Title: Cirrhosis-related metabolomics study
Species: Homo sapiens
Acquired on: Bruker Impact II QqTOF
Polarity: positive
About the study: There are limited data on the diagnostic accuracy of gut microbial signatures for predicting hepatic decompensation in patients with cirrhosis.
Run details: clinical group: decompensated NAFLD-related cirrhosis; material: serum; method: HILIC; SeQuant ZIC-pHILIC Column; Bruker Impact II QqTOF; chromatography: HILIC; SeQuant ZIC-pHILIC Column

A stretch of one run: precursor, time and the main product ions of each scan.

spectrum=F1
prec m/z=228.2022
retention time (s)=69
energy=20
mz;intensity
95.086;0.93
109.102;1.00

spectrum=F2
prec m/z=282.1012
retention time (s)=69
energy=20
mz;intensity
73.028;1.00
282.101;0.72

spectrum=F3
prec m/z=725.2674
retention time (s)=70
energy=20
mz;intensity
363.172;0.29
419.234;0.61
475.296;1.00
476.298;0.37

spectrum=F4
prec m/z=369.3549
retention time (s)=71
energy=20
mz;intensity
369.351;1.00

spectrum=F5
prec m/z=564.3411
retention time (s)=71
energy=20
mz;intensity
90.055;0.91
419.235;0.60
475.297;1.00

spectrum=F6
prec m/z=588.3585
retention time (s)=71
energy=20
mz;intensity
114.066;1.00
116.071;0.24
118.086;0.14
588.356;0.13

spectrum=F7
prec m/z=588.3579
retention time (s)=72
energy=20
mz;intensity
114.066;1.00
116.070;0.14
118.086;0.11

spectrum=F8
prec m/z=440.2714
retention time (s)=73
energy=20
mz;intensity
71.086;1.00

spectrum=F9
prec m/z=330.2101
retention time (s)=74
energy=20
mz;intensity
91.053;1.00

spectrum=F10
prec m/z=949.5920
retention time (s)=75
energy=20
mz;intensity
419.235;0.19
475.297;1.00
476.300;0.30
477.302;0.08
949.583;0.28

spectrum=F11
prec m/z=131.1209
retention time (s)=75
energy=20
mz;intensity
86.096;1.00

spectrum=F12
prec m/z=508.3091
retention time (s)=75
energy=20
mz;intensity
473.283;0.53
491.292;1.00

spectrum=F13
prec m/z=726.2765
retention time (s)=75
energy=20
mz;intensity
419.236;0.97
475.299;1.00

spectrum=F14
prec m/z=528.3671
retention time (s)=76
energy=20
mz;intensity
114.066;1.00

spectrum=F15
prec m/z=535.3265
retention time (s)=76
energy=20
mz;intensity
363.169;0.79
419.235;0.74
475.295;1.00

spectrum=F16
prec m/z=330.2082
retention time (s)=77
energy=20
mz;intensity
91.054;1.00

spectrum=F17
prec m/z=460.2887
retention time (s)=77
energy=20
mz;intensity
363.311;1.00

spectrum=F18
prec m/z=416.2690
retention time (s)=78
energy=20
mz;intensity
89.060;0.49
119.086;1.00
319.284;0.62

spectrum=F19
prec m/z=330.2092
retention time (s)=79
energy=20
mz;intensity
91.054;1.00

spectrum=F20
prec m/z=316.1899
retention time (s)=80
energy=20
mz;intensity
183.066;0.73
201.076;1.00

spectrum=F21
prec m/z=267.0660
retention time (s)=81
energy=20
mz;intensity
153.056;0.87
223.977;0.77
250.987;1.00

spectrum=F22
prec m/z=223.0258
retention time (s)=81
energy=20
mz;intensity
143.071;1.00

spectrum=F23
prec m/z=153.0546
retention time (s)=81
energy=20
mz;intensity
95.060;0.80
121.029;1.00

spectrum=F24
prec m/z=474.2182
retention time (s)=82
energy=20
mz;intensity
307.110;0.52
363.174;1.00
419.236;0.68

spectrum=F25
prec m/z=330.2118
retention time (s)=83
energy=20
mz;intensity
91.055;1.00

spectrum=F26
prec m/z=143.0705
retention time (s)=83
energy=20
mz;intensity
115.077;1.00

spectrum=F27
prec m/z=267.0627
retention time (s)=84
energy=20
mz;intensity
98.984;0.53
153.055;1.00

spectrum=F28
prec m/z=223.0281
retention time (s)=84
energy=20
mz;intensity
73.063;0.27
115.074;0.26
143.070;1.00

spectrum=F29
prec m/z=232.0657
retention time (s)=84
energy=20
mz;intensity
153.054;0.63
185.082;1.00

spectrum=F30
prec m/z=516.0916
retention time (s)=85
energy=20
mz;intensity
250.038;0.91
267.064;1.00
316.040;0.21
514.078;0.43

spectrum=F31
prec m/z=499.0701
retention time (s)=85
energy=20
mz;intensity
232.064;0.84
250.037;1.00

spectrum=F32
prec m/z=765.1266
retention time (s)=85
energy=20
mz;intensity
250.038;0.38
267.064;1.00
268.066;0.12
499.069;0.28
500.070;0.08
516.091;0.22

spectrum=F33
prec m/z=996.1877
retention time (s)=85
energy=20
mz;intensity
249.090;0.83
267.065;1.00
481.096;0.39
498.122;0.65
499.069;0.78
516.097;0.74
747.153;0.55
765.127;0.25

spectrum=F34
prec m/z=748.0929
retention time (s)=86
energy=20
mz;intensity
232.063;0.53
249.089;1.00
250.037;0.38
267.066;0.59
481.096;0.25

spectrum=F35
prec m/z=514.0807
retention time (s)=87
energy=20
mz;intensity
250.037;0.84
267.064;0.80
316.039;0.54
514.081;1.00

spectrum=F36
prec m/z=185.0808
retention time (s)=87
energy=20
mz;intensity
110.036;0.68
153.055;1.00

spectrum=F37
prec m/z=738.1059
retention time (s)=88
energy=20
mz;intensity
143.071;0.62
223.027;0.40
240.054;1.00

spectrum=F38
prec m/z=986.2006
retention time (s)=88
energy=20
mz;intensity
240.056;0.60
267.063;1.00
516.097;0.54

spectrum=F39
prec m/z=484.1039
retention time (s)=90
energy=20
mz;intensity
218.049;1.00
235.074;0.63

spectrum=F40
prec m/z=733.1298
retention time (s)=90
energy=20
mz;intensity
218.048;0.37
235.074;0.84
250.037;0.34
267.064;1.00
467.081;0.28
499.068;0.38
516.100;0.20

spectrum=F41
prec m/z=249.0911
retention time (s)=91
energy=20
mz;intensity
223.975;1.00

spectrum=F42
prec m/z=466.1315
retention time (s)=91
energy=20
mz;intensity
218.048;0.32
232.064;1.00
249.089;0.29

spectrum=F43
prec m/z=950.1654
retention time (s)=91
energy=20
mz;intensity
235.074;1.00
267.064;0.60
452.117;0.28
467.080;0.43
484.105;0.56
499.071;0.24
516.099;0.28
733.134;0.33

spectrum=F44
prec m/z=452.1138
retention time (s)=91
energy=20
mz;intensity
218.049;1.00
231.088;0.19
235.075;0.48

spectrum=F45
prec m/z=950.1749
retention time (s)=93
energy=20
mz;intensity
235.073;1.00
267.064;0.61
452.115;0.31
467.078;0.32
484.108;0.43
499.074;0.24
514.081;0.34
516.095;0.32
701.153;0.21
733.131;0.35

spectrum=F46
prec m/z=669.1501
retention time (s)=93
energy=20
mz;intensity
218.049;0.41
219.052;0.06
235.074;1.00
236.078;0.08
435.088;0.07
452.117;0.11

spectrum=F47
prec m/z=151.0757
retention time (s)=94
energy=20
mz;intensity
91.055;1.00

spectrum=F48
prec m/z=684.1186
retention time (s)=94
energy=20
mz;intensity
218.048;0.71
232.064;0.44
235.074;1.00
249.092;0.63
251.070;0.74

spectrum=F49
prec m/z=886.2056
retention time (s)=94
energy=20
mz;intensity
218.048;0.10
235.074;1.00
236.077;0.11
435.089;0.10
452.116;0.66
453.119;0.15
454.117;0.08
669.155;0.09

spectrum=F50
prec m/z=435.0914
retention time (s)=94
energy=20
mz;intensity
119.086;1.00

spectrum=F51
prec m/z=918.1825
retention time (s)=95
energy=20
mz;intensity
218.049;0.16
235.074;1.00
267.063;0.09
452.114;0.50
467.077;0.16
484.108;0.27
684.117;0.09
701.146;0.16

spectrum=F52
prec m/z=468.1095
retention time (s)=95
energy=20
mz;intensity
232.062;0.91
234.043;1.00

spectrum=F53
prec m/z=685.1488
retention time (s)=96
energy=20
mz;intensity
218.047;0.78
234.043;0.65
235.075;1.00
249.089;0.36
251.071;0.93

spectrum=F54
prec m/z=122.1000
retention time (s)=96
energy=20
mz;intensity
122.097;1.00

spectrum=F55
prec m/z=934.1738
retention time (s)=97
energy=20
mz;intensity
235.074;1.00
251.069;0.69
514.083;0.41

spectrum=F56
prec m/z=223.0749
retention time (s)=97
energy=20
mz;intensity
143.071;1.00

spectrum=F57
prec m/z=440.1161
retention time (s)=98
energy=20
mz;intensity
206.048;1.00
218.048;0.94
223.075;0.69
235.074;0.59

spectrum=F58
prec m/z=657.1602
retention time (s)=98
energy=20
mz;intensity
206.049;0.24
218.048;0.42
223.075;0.49
235.074;1.00

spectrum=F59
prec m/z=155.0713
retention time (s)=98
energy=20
mz;intensity
95.049;0.73
121.029;1.00

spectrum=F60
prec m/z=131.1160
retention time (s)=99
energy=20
mz;intensity
86.097;1.00

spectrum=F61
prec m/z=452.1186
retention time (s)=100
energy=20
mz;intensity
218.049;1.00
235.075;0.62

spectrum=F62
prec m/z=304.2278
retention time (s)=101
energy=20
mz;intensity
113.060;1.00

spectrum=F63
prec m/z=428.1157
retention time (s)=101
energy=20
mz;intensity
119.086;0.69
206.048;1.00

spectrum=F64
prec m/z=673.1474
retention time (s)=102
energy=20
mz;intensity
223.076;0.69
234.044;0.82
235.073;0.54
251.069;1.00

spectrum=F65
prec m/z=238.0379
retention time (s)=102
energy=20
mz;intensity
143.071;1.00

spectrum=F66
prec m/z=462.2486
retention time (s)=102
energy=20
mz;intensity
426.192;1.00

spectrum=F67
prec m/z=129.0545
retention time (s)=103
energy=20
mz;intensity
86.097;1.00

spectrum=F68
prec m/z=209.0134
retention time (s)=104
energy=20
mz;intensity
129.054;1.00

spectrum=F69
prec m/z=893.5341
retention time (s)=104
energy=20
mz;intensity
231.087;1.00
232.091;0.12
893.536;0.07

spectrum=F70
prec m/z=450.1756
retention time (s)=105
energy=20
mz;intensity
197.081;1.00
335.186;0.16
370.222;0.23

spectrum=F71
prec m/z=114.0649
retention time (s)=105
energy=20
mz;intensity
114.067;1.00

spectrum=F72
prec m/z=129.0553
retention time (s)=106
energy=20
mz;intensity
129.056;1.00

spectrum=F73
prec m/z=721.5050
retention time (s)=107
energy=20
mz;intensity
607.393;0.12
608.398;0.07
663.455;1.00
664.459;0.42
665.457;0.07
685.415;0.07
721.507;0.30

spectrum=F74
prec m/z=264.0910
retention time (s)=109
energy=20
mz;intensity
98.984;1.00

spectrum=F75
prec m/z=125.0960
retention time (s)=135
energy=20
mz;intensity
81.069;1.00

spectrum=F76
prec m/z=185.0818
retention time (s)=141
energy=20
mz;intensity
89.039;1.00

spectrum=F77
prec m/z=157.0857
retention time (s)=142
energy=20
mz;intensity
67.055;0.86
83.085;1.00

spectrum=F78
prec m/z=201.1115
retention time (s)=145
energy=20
mz;intensity
95.085;1.00

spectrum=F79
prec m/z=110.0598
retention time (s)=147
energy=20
mz;intensity
92.049;1.00
110.061;1.00

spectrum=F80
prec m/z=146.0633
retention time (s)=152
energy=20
mz;intensity
65.006;1.00
82.065;0.96
87.026;0.57
98.061;0.51
101.042;0.53

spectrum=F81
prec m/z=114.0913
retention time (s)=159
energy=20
mz;intensity
70.065;0.34
114.092;1.00

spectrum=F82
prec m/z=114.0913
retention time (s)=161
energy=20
mz;intensity
70.065;0.28
114.092;1.00

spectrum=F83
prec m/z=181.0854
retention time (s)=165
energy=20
mz;intensity
67.054;1.00

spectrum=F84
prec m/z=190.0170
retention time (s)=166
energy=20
mz;intensity
81.070;0.27
96.089;0.30
109.052;0.39
110.060;1.00
124.085;0.23
137.060;0.43
139.113;0.26
155.070;0.24

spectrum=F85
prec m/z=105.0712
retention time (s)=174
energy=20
mz;intensity
105.070;1.00

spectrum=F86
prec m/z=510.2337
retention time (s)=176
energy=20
mz;intensity
220.060;1.00
221.064;0.10

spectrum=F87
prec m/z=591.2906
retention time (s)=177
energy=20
mz;intensity
89.060;0.09
103.076;0.05
133.088;0.06
180.102;0.14
301.119;0.41
302.120;0.07
303.169;1.00
304.173;0.17
343.166;0.07
468.248;0.16
469.251;0.08

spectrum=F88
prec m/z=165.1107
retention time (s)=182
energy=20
mz;intensity
89.059;0.85
124.043;1.00

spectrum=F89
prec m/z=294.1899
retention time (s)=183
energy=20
mz;intensity
95.085;0.48
96.089;0.34
119.086;0.27
123.081;0.95
124.084;1.00
137.096;0.34
151.075;0.28
152.079;0.58
169.086;0.30
170.089;0.46
187.097;0.27
188.101;0.32
241.143;0.40
256.164;0.28

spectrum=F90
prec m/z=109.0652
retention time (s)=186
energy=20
mz;intensity
65.038;1.00

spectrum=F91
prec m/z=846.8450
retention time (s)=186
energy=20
mz;intensity
89.059;0.65
103.075;0.21
133.086;0.45
147.103;0.25
185.082;1.00
191.128;0.23
